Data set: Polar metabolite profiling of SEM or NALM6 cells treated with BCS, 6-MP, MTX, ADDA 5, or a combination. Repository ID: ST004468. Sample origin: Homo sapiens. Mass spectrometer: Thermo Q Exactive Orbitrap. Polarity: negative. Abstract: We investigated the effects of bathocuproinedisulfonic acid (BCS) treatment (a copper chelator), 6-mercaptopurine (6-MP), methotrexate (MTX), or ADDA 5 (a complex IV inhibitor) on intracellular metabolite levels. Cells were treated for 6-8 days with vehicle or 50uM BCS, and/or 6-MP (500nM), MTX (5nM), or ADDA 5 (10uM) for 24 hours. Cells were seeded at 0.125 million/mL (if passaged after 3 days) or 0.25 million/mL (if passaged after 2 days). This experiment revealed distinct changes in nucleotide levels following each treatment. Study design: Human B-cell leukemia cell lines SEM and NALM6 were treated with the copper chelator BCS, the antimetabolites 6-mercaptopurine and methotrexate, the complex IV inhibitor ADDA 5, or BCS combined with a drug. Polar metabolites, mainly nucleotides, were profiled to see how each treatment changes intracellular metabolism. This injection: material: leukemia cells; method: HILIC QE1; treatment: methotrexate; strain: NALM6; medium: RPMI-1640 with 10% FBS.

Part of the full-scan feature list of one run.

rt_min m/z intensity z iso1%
6.17 390.037 2.4e6 - -
6.17 321.002 2.4e6 - -
6.17 289.029 2.4e6 1 15
6.17 153.067 2.3e6 - -
6.17 201.041 2.0e6 - -
6.17 149.036 1.4e6 - -
6.17 125.025 1.4e6 - -
6.17 120.999 1.4e6 - -
6.17 135.057 1.4e6 - -
6.17 188.025 1.2e6 - -
6.17 138.002 1.2e6 - -
6.17 121.041 1.2e6 - -
6.17 123.057 1.1e6 - -
6.17 492.069 1.0e6 - -
6.17 505.003 9.5e5 - -
6.17 164.059 8.3e5 - -
6.17 432.061 7.8e5 - -
6.17 126.986 6.6e5 - -
6.17 199.025 6.0e5 - -
6.17 179.046 5.5e5 - -
6.17 380.057 5.2e5 - -
6.17 180.013 5.2e5 - -
6.17 133.041 4.8e5 - -
6.17 166.070 4.8e5 - -
6.17 270.043 4.2e5 - -
6.17 123.015 4.1e5 - -
6.17 245.039 4.1e5 - -
6.17 209.057 4.0e5 - -
6.17 401.067 3.6e5 - -
6.17 194.046 3.4e5 - -
6.17 105.014 3.3e5 - -
6.19 106.023 5.1e6 - -
6.19 493.065 4.3e6 1 17
6.19 123.999 4.3e6 - -
6.19 298.003 4.2e6 1 13
6.19 255.063 4.1e6 1 10
6.19 333.019 3.7e6 1 15
6.19 518.964 3.6e6 1 25
6.19 190.094 3.5e6 - -
6.19 228.997 3.2e6 1 12
6.19 230.011 3.1e6 - -
6.19 127.004 3.0e6 - -
6.19 485.080 3.0e6 1 27
6.19 180.067 2.9e6 - -
6.19 304.068 2.9e6 1 11
6.19 322.004 2.8e6 1 9
6.19 304.036 2.8e6 - -
6.19 119.035 2.7e6 - -
6.19 407.064 2.7e6 1 14
6.19 151.051 2.6e6 - -
6.19 247.046 2.5e6 1 13
6.19 130.023 2.4e6 - -
6.19 218.035 2.2e6 1 11
6.19 278.013 2.2e6 1 14
6.19 452.041 2.1e6 1 16
6.19 274.057 2.1e6 - -
6.19 137.036 2.0e6 - -
6.19 275.022 1.9e6 - -
6.19 275.041 1.8e6 - -
6.19 192.051 1.6e6 - -
6.19 159.030 1.5e6 - -
6.19 272.089 1.5e6 - -
6.19 113.025 1.5e6 - -
6.19 413.067 1.5e6 1 16
6.19 139.999 1.4e6 - -
6.19 319.988 1.4e6 1 17
6.19 428.078 1.4e6 - -
6.19 431.095 1.3e6 - -
6.19 241.021 1.3e6 - -
6.19 292.068 1.3e6 - -
6.19 300.019 1.3e6 - -
6.19 273.073 1.2e6 - -
6.19 217.036 1.2e6 - -
6.19 246.062 1.2e6 - -
6.19 213.041 1.2e6 - -
6.19 150.067 1.2e6 - -
6.19 242.029 1.2e6 - -
6.19 307.989 1.2e6 1 10
6.19 436.046 1.2e6 - -
6.19 586.993 1.1e6 - -
6.19 303.036 1.1e6 - -
6.19 291.009 1.1e6 1 31
6.19 165.997 1.1e6 - -
6.19 342.095 1.1e6 - -
6.19 181.062 1.0e6 - -
6.19 155.046 1.0e6 - -
6.19 189.041 1.0e6 - -
6.19 245.031 1.0e6 - -
6.19 275.980 1.0e6 - -
6.19 265.057 1.0e6 - -
6.19 350.993 1.0e6 - -
6.19 150.002 1.0e6 - -
6.19 378.988 9.9e5 - -
6.19 301.068 9.8e5 - -
6.19 397.964 9.5e5 - -
6.19 181.026 9.3e5 - -
6.19 297.047 8.8e5 - -
6.19 277.057 8.6e5 - -
6.19 307.003 8.5e5 - -
6.19 287.041 8.4e5 - -
6.19 248.078 8.2e5 - -
6.19 307.068 8.0e5 - -
6.19 291.975 7.8e5 - -
6.19 303.084 7.7e5 - -
6.19 385.090 7.5e5 - -
6.19 116.035 7.4e5 - -
6.19 201.088 7.2e5 - -
6.19 429.080 7.1e5 - -
6.19 203.020 7.1e5 - -
6.19 406.068 7.0e5 - -
6.19 277.038 7.0e5 - -
6.19 263.041 6.9e5 - -
6.19 256.047 6.7e5 - -
6.19 169.014 6.6e5 - -
6.19 170.046 6.6e5 - -
6.19 229.083 6.6e5 - -
6.19 279.036 6.5e5 - -
6.19 144.030 6.2e5 - -
6.19 321.047 6.0e5 - -
6.19 227.068 5.9e5 - -
6.19 254.016 5.8e5 - -
6.19 163.052 5.7e5 - -
6.19 137.025 5.7e5 - -
6.19 351.012 5.6e5 - -
6.19 489.008 5.5e5 - -
6.19 216.052 5.4e5 - -
6.19 389.074 5.4e5 - -
6.19 258.062 5.4e5 - -
6.19 311.053 5.4e5 - -
6.19 143.035 5.3e5 - -
6.19 253.003 5.3e5 - -
6.19 215.068 5.3e5 - -
6.19 397.042 5.2e5 - -
6.19 273.062 5.1e5 - -
6.19 329.100 5.1e5 - -
6.19 307.970 5.1e5 - -
6.19 313.105 5.1e5 - -
6.19 419.084 5.0e5 - -
6.19 317.052 5.0e5 - -
6.19 300.036 4.9e5 - -
6.19 413.085 4.9e5 - -
6.19 381.970 4.9e5 - -
6.19 229.036 4.9e5 - -
6.19 167.046 4.9e5 - -
6.19 361.023 4.9e5 - -
6.19 353.009 4.8e5 - -
6.19 316.068 4.7e5 - -
6.19 192.030 4.7e5 - -
6.19 244.047 4.6e5 - -
6.19 123.020 4.5e5 - -
6.19 351.979 4.5e5 - -
6.19 136.028 4.4e5 - -
6.19 228.052 4.3e5 - -
6.19 380.986 4.2e5 - -
6.19 203.057 4.2e5 - -
6.19 202.072 4.0e5 - -
6.19 199.991 4.0e5 - -
6.19 126.905 3.9e5 - -
6.19 453.089 3.9e5 - -
6.19 186.087 3.8e5 - -
6.19 132.030 3.7e5 - -
6.19 155.035 3.7e5 - -
6.19 289.057 3.7e5 - -
6.19 277.995 3.7e5 - -
6.19 300.073 3.6e5 - -
6.19 154.051 3.5e5 - -
6.19 232.007 3.4e5 - -
6.19 327.960 3.3e5 - -
6.19 688.002 3.3e5 - -
6.19 439.046 3.2e5 - -
6.19 314.052 3.2e5 - -
6.19 254.079 3.2e5 - -
6.19 235.046 3.2e5 - -
6.19 184.062 3.2e5 - -
6.21 641.945 5.7e6 - -
6.21 245.972 5.3e6 - -
6.21 410.961 1.4e6 1 16
6.21 261.967 1.2e6 - -
6.21 593.960 1.2e6 1 24
6.21 625.950 1.0e6 - -
6.21 426.956 9.0e5 - -
6.21 277.944 7.1e5 - -
6.21 330.047 5.1e5 - -
6.21 244.008 4.6e5 - -
6.22 272.003 3.2e6 - -
6.22 107.024 1.3e6 - -
6.22 105.023 1.0e6 - -
6.22 72.993 8.9e5 - -
6.22 332.063 7.0e5 - -
6.22 130.999 5.6e5 - -
6.22 188.020 4.8e5 - -
6.22 249.026 3.8e5 - -
6.25 207.012 3.8e5 - -
6.27 219.051 5.3e5 - -
6.27 118.051 3.9e5 - -
6.30 229.977 1.8e6 - -
6.30 113.996 6.7e5 - -
6.30 220.035 5.0e5 - -
6.30 214.985 5.0e5 - -
6.30 96.960 4.9e5 - -
6.30 273.977 4.3e5 - -
6.30 215.978 3.9e5 - -
6.30 233.972 3.8e5 - -
6.33 129.031 8.7e5 - -
6.33 178.992 3.8e5 - -
6.33 153.007 3.7e5 - -
6.33 212.974 3.2e5 - -
6.35 100.041 1.2e6 - -
6.35 80.965 1.1e6 - -
6.35 168.013 9.8e5 - -
6.37 304.036 2.6e6 - -
6.37 390.037 1.7e6 - -
6.37 392.037 8.4e5 - -
6.37 375.075 7.3e5 - -
6.38 145.014 5.6e6 - -
6.38 206.031 5.1e6 - -
6.38 87.009 5.1e6 - -
6.38 362.994 4.5e6 1 14
6.38 272.003 4.4e6 - -
6.38 275.014 4.4e6 1 12
6.38 110.991 4.2e6 - -
6.38 152.989 4.2e6 - -
6.38 88.988 3.9e6 - -
6.38 181.992 3.5e6 - -
6.38 274.001 3.5e6 1 10
6.38 229.987 3.3e6 - -
6.38 167.005 3.2e6 - -
6.38 269.040 3.0e6 - -
6.38 290.100 2.7e6 - -
6.38 323.063 2.5e6 1 11
6.38 86.025 2.4e6 - -
6.38 162.041 2.3e6 - -
6.38 230.067 2.2e6 - -
6.38 291.084 2.1e6 - -
6.38 155.993 2.0e6 - -
6.38 118.015 2.0e6 - -
6.38 209.031 2.0e6 - -
6.38 274.058 2.0e6 - -
6.38 332.063 1.9e6 1 15
6.38 255.063 1.9e6 - -
6.38 196.979 1.8e6 - -
6.38 189.052 1.7e6 - -
6.38 174.013 1.6e6 - -
6.38 302.052 1.5e6 - -
6.38 259.046 1.5e6 - -
6.38 230.011 1.5e6 - -
6.38 275.980 1.5e6 - -
6.38 586.993 1.4e6 1 25
6.38 330.047 1.4e6 - -
6.38 98.025 1.4e6 - -
6.38 245.079 1.4e6 - -
6.38 122.991 1.2e6 - -
6.38 161.046 1.2e6 - -
6.38 277.944 1.1e6 - -
6.38 304.068 1.1e6 - -
6.38 271.058 1.1e6 - -
6.38 461.076 1.0e6 - -
6.38 193.008 9.9e5 - -
6.38 151.996 9.7e5 - -
6.38 116.983 9.6e5 - -
6.38 273.977 9.5e5 - -
6.38 234.062 9.1e5 - -
6.38 149.036 8.9e5 - -
6.38 183.041 8.8e5 - -
6.38 232.974 8.6e5 - -
6.38 243.051 7.8e5 - -
6.38 303.975 7.7e5 - -
6.38 301.068 7.5e5 - -
6.38 227.068 7.3e5 - -
6.38 231.013 7.2e5 - -
6.38 111.020 7.1e5 - -
6.38 297.047 7.0e5 - -
6.38 380.987 7.0e5 - -
6.38 201.088 6.4e5 - -
6.38 131.035 6.3e5 - -
6.38 357.095 6.3e5 - -
6.38 118.999 6.1e5 - -
6.38 279.036 6.0e5 - -
6.38 74.025 6.0e5 - -
6.38 160.025 5.8e5 - -
6.38 247.094 5.7e5 - -
6.38 123.020 5.5e5 - -
6.38 233.982 5.4e5 - -
6.38 214.036 5.1e5 - -
6.38 151.981 5.1e5 - -
6.38 126.986 5.1e5 - -
6.38 156.030 4.9e5 - -
6.38 200.057 4.9e5 - -
6.38 115.040 4.7e5 - -
6.38 209.057 4.7e5 - -
6.38 244.047 4.7e5 - -
6.38 76.970 4.6e5 - -
6.38 231.990 4.5e5 - -
6.38 244.008 4.5e5 - -
6.38 150.002 4.4e5 - -
6.38 99.020 4.3e5 - -
6.38 126.905 4.2e5 - -
6.38 300.036 4.1e5 - -
6.38 184.025 4.1e5 - -
6.38 242.982 4.0e5 - -
6.38 133.041 3.8e5 - -
6.38 197.977 3.8e5 - -
6.38 385.090 3.7e5 - -
6.38 401.057 3.7e5 - -
6.38 113.036 3.6e5 - -
6.38 165.031 3.5e5 - -
6.38 261.073 3.3e5 - -
6.38 245.982 3.3e5 - -
6.38 142.051 3.3e5 - -
6.38 136.004 3.2e5 - -
6.38 353.009 3.2e5 - -
6.38 150.044 3.2e5 - -
6.43 261.967 2.5e6 - -
6.43 410.961 2.4e6 - -
6.43 593.960 2.0e6 - -
6.43 426.955 1.7e6 - -
6.43 625.950 1.6e6 - -
6.43 277.944 1.4e6 - -
6.43 228.013 1.3e6 - -
6.43 277.962 1.1e6 - -
6.43 269.040 8.3e5 - -
6.43 304.068 5.3e5 - -
6.43 365.976 4.4e5 - -
6.43 394.945 4.3e5 - -
6.43 286.057 3.7e5 - -
6.43 394.987 3.4e5 - -
6.46 153.020 5.1e6 - -
6.46 335.017 4.3e6 1 15
6.46 403.061 3.7e6 1 18
6.46 407.064 2.8e6 - -
6.46 138.002 2.7e6 1 16
6.46 229.987 2.6e6 - -
6.46 154.981 2.1e6 - -
6.46 390.050 1.9e6 1 14
6.46 409.044 1.8e6 1 18
6.46 426.938 1.8e6 1 15
6.46 123.057 1.5e6 - -
6.46 276.988 1.5e6 - -
6.46 123.015 1.3e6 - -
6.46 262.057 1.2e6 - -
6.46 249.044 1.2e6 - -
6.46 201.982 1.2e6 - -
6.46 406.044 1.1e6 1 17
6.46 323.043 1.1e6 - -
6.46 275.980 1.1e6 - -
6.46 320.044 1.1e6 - -
6.46 304.049 1.0e6 - -
6.46 215.020 9.5e5 - -
6.46 549.988 9.1e5 1 25
6.46 260.993 9.0e5 - -
6.46 303.975 8.4e5 - -
6.46 233.972 8.2e5 - -
6.46 217.977 8.0e5 - -
6.46 232.974 7.1e5 - -
6.46 142.023 7.0e5 - -
6.46 291.009 6.3e5 - -
6.46 140.035 6.3e5 - -
6.46 139.051 6.2e5 - -
6.46 492.082 6.2e5 - -
6.46 120.999 6.1e5 - -
6.46 305.051 6.1e5 - -
6.46 389.054 5.9e5 - -
6.46 205.987 5.8e5 - -
6.46 350.073 5.5e5 - -
6.46 293.177 5.4e5 - -
6.46 183.030 5.3e5 - -
6.46 449.075 5.3e5 - -
6.46 231.990 5.3e5 - -
6.46 108.022 5.2e5 - -
6.46 192.030 5.2e5 - -
6.46 463.133 5.1e5 - -
6.46 405.049 4.8e5 - -
6.46 319.048 4.7e5 - -
6.46 563.107 4.6e5 - -
6.46 362.085 4.6e5 - -
6.46 511.076 4.4e5 - -
6.46 137.025 4.3e5 - -
6.46 261.981 4.3e5 - -
6.46 233.982 4.2e5 - -
6.46 689.026 4.1e5 - -
6.46 233.048 3.9e5 - -
6.46 154.963 3.7e5 - -
6.46 124.040 3.7e5 - -
6.46 107.991 3.7e5 - -
6.46 155.035 3.6e5 - -
6.46 168.030 3.6e5 - -
6.46 311.089 3.5e5 - -
6.46 263.023 3.4e5 - -
6.46 242.982 3.2e5 - -
6.46 404.045 3.2e5 - -
6.46 422.005 3.2e5 - -
6.48 319.079 7.6e5 - -
6.48 229.036 6.8e5 - -
6.49 320.063 4.1e6 1 17
6.49 270.008 3.1e6 1 10
6.49 131.018 3.1e6 - -
6.49 350.976 2.7e6 1 11
6.49 257.031 2.2e6 1 10
6.49 86.025 2.1e6 - -
6.49 381.079 2.0e6 1 20
